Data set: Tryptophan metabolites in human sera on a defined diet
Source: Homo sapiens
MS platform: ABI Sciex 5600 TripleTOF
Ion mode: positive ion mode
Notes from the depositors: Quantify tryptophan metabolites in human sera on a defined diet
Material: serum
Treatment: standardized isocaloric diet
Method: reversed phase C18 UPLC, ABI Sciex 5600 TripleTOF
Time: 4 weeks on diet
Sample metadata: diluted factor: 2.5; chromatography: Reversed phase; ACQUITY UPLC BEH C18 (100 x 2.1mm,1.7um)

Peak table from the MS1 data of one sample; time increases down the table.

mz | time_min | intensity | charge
296.292 | 11.81 | 3.2e3 | 1
292.222 | 11.81 | 1.8e3 | -
485.294 | 11.81 | 1.2e3 | -
278.279 | 11.81 | 8.6e2 | -
469.298 | 11.85 | 6.2e3 | -
429.299 | 11.85 | 4.6e3 | -
447.313 | 11.85 | 2.7e3 | -
145.136 | 11.85 | 2.3e3 | 1
411.286 | 11.85 | 1.9e3 | -
257.099 | 11.85 | 1.7e3 | 1
499.311 | 11.85 | 1.3e3 | -
330.302 | 11.85 | 9.6e2 | -
285.098 | 11.85 | 7.9e2 | -
311.218 | 11.88 | 3.6e4 | 1
479.249 | 11.88 | 1.1e3 | -
332.258 | 11.88 | 8.6e2 | -
395.298 | 11.92 | 2.6e3 | -
411.248 | 11.92 | 1.6e3 | -
414.348 | 11.92 | 1.3e3 | -
264.223 | 11.96 | 1.8e3 | -
336.290 | 12.00 | 5.5e3 | -
455.280 | 12.00 | 3.9e3 | 1
262.206 | 12.00 | 1.1e3 | -
255.187 | 12.00 | 1.1e3 | -
299.173 | 12.00 | 1.0e3 | -
277.173 | 12.00 | 8.4e2 | -
211.155 | 12.00 | 8.4e2 | -
278.279 | 12.00 | 8.0e2 | -
296.292 | 12.04 | 2.4e3 | -
291.238 | 12.04 | 1.3e3 | -
415.282 | 12.08 | 1.2e3 | -
338.233 | 12.08 | 1.0e3 | -
389.324 | 12.11 | 1.5e4 | 1
367.338 | 12.11 | 5.9e3 | -
352.287 | 12.11 | 2.8e3 | -
271.221 | 12.11 | 2.2e3 | -
350.271 | 12.11 | 1.4e3 | -
370.339 | 12.11 | 1.4e3 | -
158.977 | 12.11 | 8.4e2 | -
441.301 | 12.11 | 7.8e2 | -
334.274 | 12.15 | 6.4e3 | 1
411.247 | 12.15 | 5.3e3 | -
312.289 | 12.15 | 1.6e3 | -
257.203 | 12.15 | 1.5e3 | -
221.177 | 12.15 | 1.0e3 | -
443.317 | 12.23 | 1.1e4 | -
483.315 | 12.23 | 9.2e3 | -
245.105 | 12.23 | 3.6e3 | -
425.304 | 12.23 | 3.3e3 | -
149.038 | 12.23 | 2.3e3 | -
462.334 | 12.23 | 1.3e3 | -
403.314 | 12.27 | 9.9e2 | -
254.240 | 12.34 | 2.8e3 | -
397.268 | 12.34 | 9.9e2 | -
350.272 | 12.38 | 3.9e3 | 1
229.168 | 12.42 | 9.0e3 | -
251.153 | 12.42 | 2.5e3 | -
369.268 | 12.46 | 4.7e3 | 1
425.265 | 12.46 | 1.3e3 | -
429.299 | 12.54 | 5.4e3 | 1
242.237 | 12.54 | 3.5e3 | 1
409.316 | 12.54 | 3.3e3 | -
264.222 | 12.54 | 3.3e3 | -
68.016 | 12.54 | 1.2e3 | -
325.236 | 12.57 | 2.6e4 | 1
285.238 | 12.57 | 2.3e4 | -
469.296 | 12.57 | 5.9e3 | -
403.340 | 12.57 | 4.5e3 | -
342.319 | 12.57 | 3.8e3 | 2
276.224 | 12.57 | 2.1e3 | -
381.356 | 12.57 | 2.1e3 | -
316.320 | 12.57 | 2.0e3 | -
241.206 | 12.57 | 1.4e3 | -
298.307 | 12.57 | 1.3e3 | -
339.307 | 12.57 | 1.2e3 | -
327.303 | 12.57 | 9.4e2 | -
382.358 | 12.57 | 9.3e2 | -
341.134 | 12.57 | 8.8e2 | -
236.226 | 12.57 | 8.2e2 | -
347.220 | 12.57 | 8.0e2 | -
108.090 | 12.57 | 7.9e2 | -
294.276 | 12.61 | 3.3e3 | -
358.322 | 12.61 | 2.5e3 | -
60.048 | 12.61 | 1.5e3 | -
122.107 | 12.61 | 1.2e3 | -
286.175 | 12.65 | 7.6e3 | -
404.344 | 12.65 | 2.3e3 | -
447.314 | 12.65 | 1.7e3 | -
297.294 | 12.65 | 1.2e3 | -
399.816 | 12.65 | 8.7e2 | -
339.218 | 12.69 | 4.6e3 | -
257.202 | 12.69 | 1.2e3 | -
251.156 | 12.73 | 8.0e3 | -
328.285 | 12.73 | 9.4e2 | -
461.334 | 12.73 | 7.9e2 | -
378.286 | 12.77 | 5.6e3 | 1
483.314 | 12.77 | 5.6e3 | 1
443.318 | 12.77 | 4.6e3 | 1
229.168 | 12.77 | 2.9e3 | -
311.219 | 12.77 | 2.7e3 | -
417.298 | 12.77 | 2.1e3 | 1
265.171 | 12.77 | 2.1e3 | -
290.241 | 12.77 | 1.8e3 | -
411.285 | 12.77 | 1.4e3 | -
262.283 | 12.77 | 9.9e2 | -
478.356 | 12.77 | 8.9e2 | -
324.327 | 12.80 | 1.4e3 | 1
371.286 | 12.80 | 1.3e3 | -
364.325 | 12.80 | 1.2e3 | -
383.286 | 12.84 | 2.3e4 | 1
343.288 | 12.84 | 1.5e4 | 1
406.364 | 12.84 | 1.5e3 | -
463.288 | 12.88 | 8.2e3 | -
338.305 | 12.88 | 4.5e3 | -
424.393 | 12.88 | 3.4e3 | -
298.308 | 12.88 | 2.6e3 | -
252.260 | 12.88 | 1.1e3 | -
423.333 | 12.92 | 5.5e3 | -
356.394 | 12.92 | 3.5e3 | -
418.362 | 12.92 | 2.4e3 | 1
461.364 | 12.92 | 1.7e3 | 1
395.373 | 12.96 | 4.3e3 | 1
366.268 | 12.96 | 1.1e3 | -
387.238 | 13.00 | 2.7e4 | -
239.187 | 13.00 | 9.3e2 | -
256.255 | 13.03 | 1.1e4 | 1
498.336 | 13.03 | 1.0e4 | 1
278.240 | 13.03 | 7.6e3 | -
339.254 | 13.03 | 6.7e3 | 1
338.305 | 13.03 | 5.2e3 | 1
299.255 | 13.03 | 5.0e3 | -
298.307 | 13.03 | 4.3e3 | -
316.321 | 13.03 | 3.2e3 | -
453.300 | 13.03 | 2.7e3 | -
317.268 | 13.03 | 2.4e3 | -
267.186 | 13.03 | 1.6e3 | -
195.158 | 13.03 | 1.5e3 | -
239.226 | 13.03 | 1.1e3 | -
371.363 | 13.03 | 9.9e2 | -
295.223 | 13.03 | 9.2e2 | -
415.261 | 13.07 | 2.5e4 | 1
437.245 | 13.07 | 2.3e4 | -
497.332 | 13.07 | 1.5e4 | -
457.334 | 13.07 | 1.2e4 | 1
475.348 | 13.07 | 1.8e3 | 1
492.375 | 13.07 | 1.7e3 | -
254.276 | 13.07 | 1.2e3 | 1
336.290 | 13.11 | 9.3e3 | 1
195.122 | 13.11 | 4.4e3 | 1
314.305 | 13.11 | 4.1e3 | 1
296.292 | 13.11 | 3.8e3 | 1
167.087 | 13.11 | 3.3e3 | -
425.304 | 13.11 | 2.2e3 | -
290.242 | 13.11 | 1.1e3 | 1
268.256 | 13.11 | 9.0e2 | 1
426.408 | 13.15 | 1.8e4 | -
437.351 | 13.15 | 2.7e3 | -
415.366 | 13.15 | 1.9e3 | -
385.304 | 13.15 | 9.5e2 | 1
468.365 | 13.19 | 1.2e4 | -
353.234 | 13.19 | 1.0e3 | -
381.279 | 13.19 | 9.1e2 | 2
437.249 | 13.23 | 2.4e3 | -
325.237 | 13.23 | 1.2e3 | -
380.301 | 13.26 | 3.0e4 | -
397.304 | 13.26 | 3.5e3 | 1
409.391 | 13.26 | 3.0e3 | -
357.307 | 13.26 | 1.6e3 | -
339.254 | 13.26 | 8.8e2 | -
467.318 | 13.30 | 2.7e4 | -
471.353 | 13.30 | 7.6e3 | -
413.315 | 13.30 | 3.0e3 | 1
490.362 | 13.30 | 1.9e3 | -
345.247 | 13.30 | 1.9e3 | -
468.364 | 13.34 | 1.1e5 | 1
257.203 | 13.34 | 2.9e4 | 1
278.279 | 13.34 | 1.4e4 | 1
318.277 | 13.34 | 1.2e4 | 1
279.189 | 13.34 | 5.5e3 | 1
261.250 | 13.34 | 1.9e3 | 1
423.250 | 13.34 | 1.7e3 | -
171.119 | 13.34 | 1.7e3 | -
401.266 | 13.34 | 1.1e3 | -
475.382 | 13.38 | 3.6e3 | -
314.305 | 13.38 | 1.9e3 | -
352.362 | 13.38 | 1.3e3 | -
392.360 | 13.38 | 1.2e3 | -
453.396 | 13.38 | 1.0e3 | -
470.427 | 13.38 | 9.0e2 | -
431.439 | 13.38 | 8.9e2 | -
296.328 | 13.38 | 8.9e2 | 1
357.320 | 13.42 | 1.4e4 | 1
398.263 | 13.42 | 4.5e3 | -
353.271 | 13.42 | 2.6e3 | -
454.340 | 13.42 | 1.9e3 | -
313.274 | 13.42 | 1.8e3 | -
439.321 | 13.42 | 1.6e3 | -
275.193 | 13.42 | 1.6e3 | -
417.335 | 13.42 | 1.0e3 | -
498.872 | 13.42 | 8.7e2 | -
